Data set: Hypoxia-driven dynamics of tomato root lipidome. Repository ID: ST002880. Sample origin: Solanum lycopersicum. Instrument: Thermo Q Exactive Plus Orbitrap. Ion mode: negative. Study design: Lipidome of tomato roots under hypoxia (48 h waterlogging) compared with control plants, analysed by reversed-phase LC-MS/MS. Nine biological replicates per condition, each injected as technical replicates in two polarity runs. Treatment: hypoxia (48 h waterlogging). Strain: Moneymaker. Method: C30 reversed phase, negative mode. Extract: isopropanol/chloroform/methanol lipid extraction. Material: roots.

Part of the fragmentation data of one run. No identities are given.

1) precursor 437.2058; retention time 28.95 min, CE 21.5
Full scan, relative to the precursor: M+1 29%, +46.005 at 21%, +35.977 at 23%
68.9942; 11
94.9797; 2
112.9842; 100
397.4751; 2
418.7448; 3

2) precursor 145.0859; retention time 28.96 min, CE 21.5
83.0487; 25
99.0801; 11
99.9244; 5
100.9321; 34
101.0593; 27
101.9321; 4
101.9651; 3
115.9193; 100
116.9193; 9
116.9269; 5
127.0389; 4
145.0859; 19

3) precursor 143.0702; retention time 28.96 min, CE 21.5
54.5864; 25
59.8347; 25
71.1659; 46
71.1700; 100
76.3718; 24
99.0440; 37
113.9251; 75
139.6324; 25

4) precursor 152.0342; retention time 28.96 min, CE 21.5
103.1147; 3
108.0441; 7
120.8952; 3
144.0410; 3
152.0341; 100

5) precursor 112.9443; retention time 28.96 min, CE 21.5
59.0487; 2
68.9942; 100

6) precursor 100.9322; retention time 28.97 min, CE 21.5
57.0330; 2
57.9555; 2
100.9321; 100

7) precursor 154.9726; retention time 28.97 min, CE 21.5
58.9899; 11
60.9856; 28
68.9942; 18
112.9842; 100
154.9726; 2

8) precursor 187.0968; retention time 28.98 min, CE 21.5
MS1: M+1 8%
57.9740; 2
59.0122; 2
99.9244; 2
115.9193; 2
116.9268; 2
125.0591; 2
125.0958; 46
126.0990; 2
142.8970; 11
143.8976; 13
158.8919; 15
159.8928; 21
169.0860; 2
187.0968; 100

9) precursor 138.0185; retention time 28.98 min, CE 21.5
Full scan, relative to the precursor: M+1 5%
92.8921; 1
96.9588; 2
108.0200; 14
111.0071; 3
138.0184; 100

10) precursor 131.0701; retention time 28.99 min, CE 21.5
71.0745; 60
72.9923; 12
85.0643; 46
87.0437; 100
99.9246; 18
113.9248; 33
131.0700; 60

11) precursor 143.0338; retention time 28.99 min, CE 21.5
61.9868; 100
113.9247; 92
143.0336; 78

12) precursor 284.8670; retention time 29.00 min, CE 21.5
112.9845; 8
158.8893; 12
252.8770; 100
284.8667; 3

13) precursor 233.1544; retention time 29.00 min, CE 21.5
70.9179; 4
70.9220; 1
97.0642; 2
112.9840; 10
138.9988; 29
159.0651; 4
159.8924; 2
176.9406; 2
188.9414; 5
200.8653; 2
200.9395; 5
201.8642; 2
201.9402; 6
233.1524; 100

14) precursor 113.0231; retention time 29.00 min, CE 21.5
59.0487; 2
68.9942; 100

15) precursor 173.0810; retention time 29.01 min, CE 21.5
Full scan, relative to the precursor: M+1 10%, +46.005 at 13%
59.0122; 7
68.9499; 2
76.9572; 5
78.9530; 6
100.9436; 2
111.0801; 60
112.9842; 18
127.1115; 4
128.8801; 4
129.0546; 4
129.0910; 5
129.8778; 20
141.9057; 2
173.0810; 100

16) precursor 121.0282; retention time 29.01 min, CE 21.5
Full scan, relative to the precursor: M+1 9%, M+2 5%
58.5972; 2
61.9868; 2
70.1619; 17
92.2769; 2
94.0282; 2
121.0281; 100

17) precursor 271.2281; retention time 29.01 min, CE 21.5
68.9941; 5
112.9842; 100
134.8933; 3
226.9780; 2
271.2278; 69

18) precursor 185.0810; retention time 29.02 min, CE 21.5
116.9532; 4
123.0800; 8
125.0962; 22
138.8897; 10
139.8880; 4
140.8988; 69
141.0551; 6
141.0909; 57
156.8937; 100
167.0706; 4
185.0810; 44

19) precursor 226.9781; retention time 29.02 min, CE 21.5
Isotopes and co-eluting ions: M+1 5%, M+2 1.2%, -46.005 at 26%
68.9942; 7
112.9842; 100

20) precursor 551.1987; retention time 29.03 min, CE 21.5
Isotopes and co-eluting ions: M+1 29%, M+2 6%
68.9942; 10
112.9842; 100

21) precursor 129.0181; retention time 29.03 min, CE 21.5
51.8955; 15
85.0280; 100
99.9241; 20
101.0229; 21
129.0175; 49

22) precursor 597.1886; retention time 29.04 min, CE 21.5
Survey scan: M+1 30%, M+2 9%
71.0759; 16
100.9322; 17
112.9843; 11
115.9193; 42
158.9745; 100
170.7978; 3
190.9081; 3

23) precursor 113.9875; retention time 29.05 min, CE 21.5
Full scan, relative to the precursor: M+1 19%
57.0332; 3
59.0486; 4
68.9942; 100
69.9976; 87
97.9300; 3
113.9878; 15

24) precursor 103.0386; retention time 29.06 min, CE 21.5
57.0331; 100
59.0486; 25
61.9866; 16
103.0386; 34

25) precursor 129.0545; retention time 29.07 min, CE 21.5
61.9868; 38
70.9900; 99
76.9953; 15
85.0280; 100
101.0229; 44
129.0540; 46

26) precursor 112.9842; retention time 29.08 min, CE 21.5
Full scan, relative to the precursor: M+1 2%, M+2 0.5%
68.9942; 100
69.9241; 3
112.9842; 10

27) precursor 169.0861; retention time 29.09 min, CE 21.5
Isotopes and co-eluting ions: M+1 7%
55.0747; 3
69.0463; 3
71.0487; 5
83.0487; 5
97.0644; 9
123.0805; 4
125.0593; 8
125.0959; 100
126.0991; 4
134.8641; 8
134.8932; 3
137.1697; 3
169.0863; 36

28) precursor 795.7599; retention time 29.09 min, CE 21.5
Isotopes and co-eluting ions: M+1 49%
66.0401; 1
69.9581; 3
69.9622; 12
82.9057; 1
131.9851; 2
306.1964; 1
399.1537; 1
663.4558; 1
687.4438; 1
772.8954; 1
795.7602; 100

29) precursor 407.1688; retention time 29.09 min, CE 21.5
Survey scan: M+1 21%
59.0173; 3
68.9942; 7
109.1142; 3
112.9842; 100
147.9283; 3
249.9811; 3

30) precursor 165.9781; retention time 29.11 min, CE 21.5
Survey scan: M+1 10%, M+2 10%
50.0435; 1
122.0225; 1
122.0599; 1
134.0056; 1
165.9780; 100

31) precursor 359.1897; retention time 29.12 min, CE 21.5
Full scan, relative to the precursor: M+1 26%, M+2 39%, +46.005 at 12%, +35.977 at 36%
52.0677; 19
62.9855; 26
70.9737; 44
70.9780; 90
82.8674; 26
112.9842; 74
129.8700; 21
185.1014; 22
198.7829; 23
217.7973; 23
233.1650; 100
295.1795; 41

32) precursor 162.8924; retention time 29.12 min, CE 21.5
118.9916; 3
119.0490; 7
139.8393; 1
147.9231; 1
162.8926; 100

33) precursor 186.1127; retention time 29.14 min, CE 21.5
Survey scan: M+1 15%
57.9741; 2
97.0642; 2
103.0801; 2
115.9193; 2
125.0958; 55
126.0991; 2
139.8882; 3
142.8970; 14
143.0689; 2
143.1064; 2
158.8918; 22
169.0862; 2
186.1127; 100

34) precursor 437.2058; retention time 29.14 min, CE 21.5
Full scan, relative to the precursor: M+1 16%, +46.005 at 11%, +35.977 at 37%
68.9942; 7
70.9291; 12
112.9842; 100
121.9206; 2
213.7908; 2
225.0524; 2
229.1819; 2
229.7517; 2
397.0655; 3

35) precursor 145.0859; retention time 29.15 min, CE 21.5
76.9934; 2
83.0488; 24
99.0799; 17
99.9242; 3
100.9322; 34
101.0594; 24
101.9320; 5
115.9194; 100
116.9196; 5
145.0858; 20

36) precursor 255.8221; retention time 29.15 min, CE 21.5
112.8437; 3
112.9842; 21
139.8807; 3
161.8884; 59
179.9042; 3
219.8449; 100
243.9291; 4
255.8225; 14

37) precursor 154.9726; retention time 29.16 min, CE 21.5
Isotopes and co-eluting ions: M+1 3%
58.9899; 11
60.9856; 27
68.9942; 18
101.0368; 3
112.9842; 100
154.9729; 3

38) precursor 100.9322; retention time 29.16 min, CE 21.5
93.8729; 2
100.9321; 100

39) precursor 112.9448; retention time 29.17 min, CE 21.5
68.9942; 100

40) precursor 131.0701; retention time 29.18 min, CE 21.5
60.0779; 9
69.0331; 14
78.0706; 9
85.0643; 33
87.0436; 100
95.9138; 9
99.9242; 21
113.0235; 10
113.9246; 39
131.0699; 55

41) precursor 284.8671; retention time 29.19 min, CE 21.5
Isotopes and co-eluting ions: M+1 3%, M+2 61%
112.9841; 8
158.8896; 10
252.8769; 100
284.8674; 3

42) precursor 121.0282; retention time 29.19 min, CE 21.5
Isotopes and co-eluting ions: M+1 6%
61.9868; 2
92.0770; 2
94.0284; 2
94.9816; 2
121.0281; 100

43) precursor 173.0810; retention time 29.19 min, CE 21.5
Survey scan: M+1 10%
59.0123; 6
73.0149; 2
76.9574; 4
78.9533; 5
92.8653; 2
111.0801; 47
112.9843; 13
115.9109; 2
127.1115; 5
128.8795; 3
129.0541; 4
129.0907; 5
129.8779; 13
173.0809; 100

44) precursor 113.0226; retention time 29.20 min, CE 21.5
68.9942; 100

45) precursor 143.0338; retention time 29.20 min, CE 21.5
52.9851; 38
61.9868; 100
74.9897; 53
99.0432; 67
102.0388; 44
113.9252; 78

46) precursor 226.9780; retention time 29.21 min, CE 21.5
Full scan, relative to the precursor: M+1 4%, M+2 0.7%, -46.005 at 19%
68.9942; 8
112.9842; 100

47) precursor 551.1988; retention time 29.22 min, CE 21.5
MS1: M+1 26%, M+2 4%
68.9942; 12
112.9842; 100

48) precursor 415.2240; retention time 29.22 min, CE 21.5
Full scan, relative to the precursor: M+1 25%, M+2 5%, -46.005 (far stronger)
57.9520; 81
64.0628; 83
74.8893; 87
84.8850; 78
112.9839; 100
249.1053; 93

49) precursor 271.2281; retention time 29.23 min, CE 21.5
68.9942; 4
112.9842; 100
271.2279; 73

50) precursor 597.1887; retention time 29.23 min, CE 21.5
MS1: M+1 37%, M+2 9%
100.9320; 22
103.9885; 3
112.9841; 16
115.9193; 42
135.0519; 3
158.9744; 100
191.1152; 3
250.9919; 3
265.2798; 3
407.1466; 4

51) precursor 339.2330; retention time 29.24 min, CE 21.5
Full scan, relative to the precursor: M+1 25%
163.1114; 4
339.2329; 100

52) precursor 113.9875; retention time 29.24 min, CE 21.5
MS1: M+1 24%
57.0330; 4
59.0487; 6
68.9942; 100
69.9976; 92
97.9298; 4
113.9875; 16

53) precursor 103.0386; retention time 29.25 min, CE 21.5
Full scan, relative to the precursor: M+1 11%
57.0331; 100
59.0122; 11
59.0487; 34
61.9867; 17
103.0387; 35

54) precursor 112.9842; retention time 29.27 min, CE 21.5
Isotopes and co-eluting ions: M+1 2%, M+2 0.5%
68.9942; 100
69.9246; 2
112.9842; 10

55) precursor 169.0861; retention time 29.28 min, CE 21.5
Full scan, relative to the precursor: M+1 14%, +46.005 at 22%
71.0485; 8
97.0644; 4
123.0800; 3
125.0594; 9
125.0958; 100
134.8643; 7
169.0859; 44

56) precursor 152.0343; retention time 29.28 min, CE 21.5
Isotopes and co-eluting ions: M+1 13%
78.9575; 3
89.9522; 3
108.0441; 7
122.0358; 6
124.0385; 3
152.0340; 100

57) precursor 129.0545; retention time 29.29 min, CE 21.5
61.9866; 14
70.0570; 35
70.0613; 100
85.0280; 74
101.0234; 17
129.0546; 23

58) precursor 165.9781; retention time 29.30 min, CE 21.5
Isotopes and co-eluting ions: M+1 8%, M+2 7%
57.9743; 1
122.0238; 1
122.0600; 1
123.0806; 1
134.0051; 1
159.0369; 1
165.9780; 100

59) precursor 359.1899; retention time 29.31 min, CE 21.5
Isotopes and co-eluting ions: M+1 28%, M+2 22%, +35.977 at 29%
112.9843; 56
147.9826; 16
233.1656; 100
243.1595; 16
279.1072; 22
295.1810; 51
306.8886; 18

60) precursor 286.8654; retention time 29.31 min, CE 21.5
112.9843; 12
160.8871; 11
254.8752; 100
255.8772; 4
286.8647; 4

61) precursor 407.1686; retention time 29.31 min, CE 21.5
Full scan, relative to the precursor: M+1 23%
68.9942; 8
82.9229; 3
112.9842; 100
195.8455; 5

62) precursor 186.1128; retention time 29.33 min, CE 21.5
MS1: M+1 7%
54.9326; 2
115.9194; 2
125.0958; 56
127.8876; 2
139.8880; 2
141.9043; 3
142.0945; 2
142.8964; 9
143.0707; 2
151.0540; 2
158.8921; 13
169.0868; 2
186.1127; 100

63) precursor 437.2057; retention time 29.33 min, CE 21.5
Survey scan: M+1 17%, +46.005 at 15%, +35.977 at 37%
68.9942; 9
112.9842; 100

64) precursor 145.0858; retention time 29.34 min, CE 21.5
63.0804; 3
67.9611; 3
83.0487; 30
99.0801; 11
99.9244; 4
100.9321; 39
101.0594; 29
101.9323; 6
115.9194; 100
116.9194; 12
116.9265; 5
127.0382; 4
145.0856; 24

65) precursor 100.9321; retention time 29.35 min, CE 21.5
57.0331; 3
90.0936; 2
100.9321; 100

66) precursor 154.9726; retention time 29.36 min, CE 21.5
58.9899; 11
60.9856; 27
68.9942; 18
101.0370; 2
112.9842; 100
154.9729; 3

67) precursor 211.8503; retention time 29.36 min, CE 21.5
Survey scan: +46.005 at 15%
69.8960; 12
118.9230; 4
167.1069; 2
179.8583; 100
180.8583; 45
211.8487; 17

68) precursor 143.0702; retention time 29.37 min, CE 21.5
61.9869; 14
69.9065; 100
99.0432; 9
113.9245; 14
143.0701; 14

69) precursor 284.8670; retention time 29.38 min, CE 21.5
112.9842; 6
158.8895; 11
252.8769; 100
284.8663; 3

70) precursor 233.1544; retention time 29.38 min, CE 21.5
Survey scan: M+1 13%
97.0645; 2
112.9842; 9
137.0025; 2
138.9988; 25
157.8840; 1
158.8925; 1
159.0656; 3
159.8926; 2
188.9420; 4
200.8654; 3
200.9397; 5
201.8644; 3
201.9406; 6
233.1522; 100

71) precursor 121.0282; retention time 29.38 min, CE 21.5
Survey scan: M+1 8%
72.0391; 3
94.0285; 5
121.0282; 100

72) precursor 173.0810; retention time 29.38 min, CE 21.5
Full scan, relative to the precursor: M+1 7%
59.0122; 7
70.9196; 7
70.9237; 5
76.9575; 5
78.9531; 6
111.0802; 54
112.9842; 10
127.1113; 4
129.0547; 4
129.0905; 5
129.8780; 10
155.0702; 3
156.8939; 3
173.0810; 100

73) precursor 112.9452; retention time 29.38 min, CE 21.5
68.9942; 100

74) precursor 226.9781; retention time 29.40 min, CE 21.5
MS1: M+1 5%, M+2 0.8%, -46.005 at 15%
68.9942; 8
112.9842; 100

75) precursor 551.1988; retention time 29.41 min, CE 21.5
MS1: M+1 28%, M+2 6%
68.9942; 10
112.9842; 100

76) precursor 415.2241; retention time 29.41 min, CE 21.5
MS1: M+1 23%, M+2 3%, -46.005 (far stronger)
175.9759; 77
198.0627; 79
298.0298; 71
306.8603; 100
308.2649; 80
341.8234; 82

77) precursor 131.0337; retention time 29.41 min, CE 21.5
81.0371; 11
85.0643; 44
87.0438; 100
99.9241; 18
113.9246; 28
131.0337; 52

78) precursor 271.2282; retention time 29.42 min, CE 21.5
68.9941; 3
112.9842; 100
271.2279; 71

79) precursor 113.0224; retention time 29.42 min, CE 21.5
68.9942; 100

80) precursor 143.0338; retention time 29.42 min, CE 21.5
61.9868; 77
99.0438; 100
113.9246; 76

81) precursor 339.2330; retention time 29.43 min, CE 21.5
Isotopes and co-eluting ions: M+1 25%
163.1115; 4
339.2329; 100

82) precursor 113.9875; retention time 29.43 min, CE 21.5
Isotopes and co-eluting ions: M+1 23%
57.0330; 3
59.0486; 5
68.9942; 100
69.9976; 94
97.9299; 4
113.9875; 20

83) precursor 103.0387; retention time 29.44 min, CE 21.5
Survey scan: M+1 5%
57.0331; 100
59.0124; 7
59.0486; 19
61.9866; 11
103.0386; 23

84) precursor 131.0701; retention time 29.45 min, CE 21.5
85.0642; 55
87.0436; 100
113.0223; 12
113.9247; 31
131.0700; 83

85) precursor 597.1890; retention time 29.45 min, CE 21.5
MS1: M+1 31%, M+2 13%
71.0755; 4
91.0206; 4
100.9323; 26
112.9841; 17
115.9193; 51
158.9744; 100
311.7584; 4
351.9793; 4
421.1247; 5

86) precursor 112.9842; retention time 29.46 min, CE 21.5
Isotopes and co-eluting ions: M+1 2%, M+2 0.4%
59.0487; 2
68.9942; 100
112.9842; 10

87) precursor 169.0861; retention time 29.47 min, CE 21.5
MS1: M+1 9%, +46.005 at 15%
71.0486; 11
97.0642; 7
123.0801; 5
125.0595; 11
125.0958; 100
134.8638; 12
169.0859; 41

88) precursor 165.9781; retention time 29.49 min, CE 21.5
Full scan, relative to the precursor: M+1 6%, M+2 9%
57.9743; 1
122.0315; 1
122.0596; 1
134.0058; 1
165.9781; 100

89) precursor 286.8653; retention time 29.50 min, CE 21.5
112.9838; 9
160.8872; 11
253.1371; 2
254.8753; 100
286.8658; 3

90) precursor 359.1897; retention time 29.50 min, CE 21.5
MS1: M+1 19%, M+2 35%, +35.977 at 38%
112.9839; 76
140.9583; 20
172.0694; 27
233.1648; 100
270.8054; 25
295.1818; 41

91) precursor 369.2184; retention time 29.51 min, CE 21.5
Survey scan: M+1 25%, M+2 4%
189.2003; 5
232.9857; 19
233.1657; 73
295.1815; 100
